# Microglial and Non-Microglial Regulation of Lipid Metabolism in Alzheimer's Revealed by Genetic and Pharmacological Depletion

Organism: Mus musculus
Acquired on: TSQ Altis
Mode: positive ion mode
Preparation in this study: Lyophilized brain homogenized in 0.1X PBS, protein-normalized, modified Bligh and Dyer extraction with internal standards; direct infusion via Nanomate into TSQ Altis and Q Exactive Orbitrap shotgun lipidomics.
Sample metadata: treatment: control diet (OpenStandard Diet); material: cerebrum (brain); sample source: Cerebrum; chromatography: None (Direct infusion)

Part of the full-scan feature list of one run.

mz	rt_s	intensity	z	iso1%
720.4	2	7.1e4	-	-
718.6	2	3.3e4	-	-
954.7	2	2.6e4	-	-
988.0	2	1.5e4	-	-
799.6	3	2.0e5	-	-
545.4	3	1.5e5	-	-
797.6	3	1.0e5	-	-
860.6	3	1.0e5	-	-
646.5	3	5.7e4	-	-
749.5	4	1.2e5	-	-
842.4	4	1.0e5	1	42
652.2	4	7.9e4	-	-
563.4	4	7.6e4	-	-
715.4	4	7.3e4	-	-
756.5	4	5.4e4	-	-
570.3	4	3.5e4	-	-
748.8	4	3.1e4	-	-
657.4	5	1.8e5	-	-
658.3	5	1.6e5	1	66
566.3	5	1.2e5	1	59
660.5	5	8.3e4	-	-
826.5	5	7.2e4	-	-
925.0	5	5.1e4	1	91
712.5	5	3.6e4	1	64
881.5	5	3.4e4	-	-
880.4	5	2.0e4	-	-
511.9	5	1.2e4	-	-
706.5	6	2.4e5	1	48
705.5	6	1.9e5	-	-
561.4	6	1.3e5	-	-
856.7	6	1.3e5	-	-
708.5	6	1.1e5	-	-
610.4	6	7.7e4	-	-
815.7	6	7.3e4	-	-
710.2	6	3.8e4	-	-
795.2	6	3.0e4	-	-
876.6	6	2.6e4	1	62
875.8	6	2.5e4	-	-
505.4	6	1.8e4	-	-
597.2	6	1.3e4	-	-
906.0	6	1.3e4	-	-
517.4	6	9.0e3	-	-
933.8	6	8.2e3	-	-
788.0	6	7.9e3	-	-
789.6	7	2.2e5	-	-
690.4	7	1.8e5	-	-
794.6	7	1.6e5	-	-
603.5	7	1.4e5	-	-
791.1	7	1.2e5	1	7
564.2	7	1.1e5	-	-
793.5	7	1.1e5	-	-
689.2	7	6.2e4	-	-
912.7	7	4.0e4	-	-
927.6	7	3.0e4	-	-
688.4	7	2.3e4	-	-
576.1	7	2.1e4	-	-
931.2	7	1.7e4	1	37
670.3	7	1.1e4	-	-
775.8	7	8.4e3	-	-
974.7	7	5.0e3	-	-
755.6	8	1.3e5	-	-
662.4	8	1.0e5	1	53
536.1	8	9.5e4	-	-
835.7	8	7.2e4	-	-
661.5	8	6.2e4	-	-
664.4	8	6.0e4	1	62
849.6	8	4.5e4	-	-
912.0	8	3.5e4	-	-
911.0	8	3.5e4	-	-
911.5	8	3.4e4	-	-
588.5	8	3.4e4	-	-
666.4	8	3.2e4	-	-
940.8	8	2.9e4	-	-
581.3	8	2.7e4	-	-
613.9	8	2.6e4	-	-
614.4	8	1.7e4	-	-
679.5	8	1.5e4	-	-
592.4	8	1.3e4	-	-
979.9	8	1.2e4	-	-
834.1	8	1.1e4	-	-
943.0	8	1.1e4	-	-
759.0	8	7.8e3	-	-
633.6	8	3.9e3	-	-
634.4	8	3.4e3	-	-
548.7	8	2.8e3	-	-
692.5	9	2.2e5	1	40
694.4	9	1.4e5	-	-
776.6	9	7.8e4	-	-
720.6	9	7.5e4	1	15
529.8	9	6.9e4	-	-
722.1	9	6.4e4	-	-
532.4	9	5.2e4	1	41
690.9	9	4.4e4	-	-
644.3	9	4.3e4	-	-
530.6	9	4.2e4	-	-
822.4	9	3.7e4	1	43
929.7	9	3.4e4	1	60
844.7	9	3.4e4	-	-
998.1	9	2.9e4	-	-
718.5	9	2.8e4	-	-
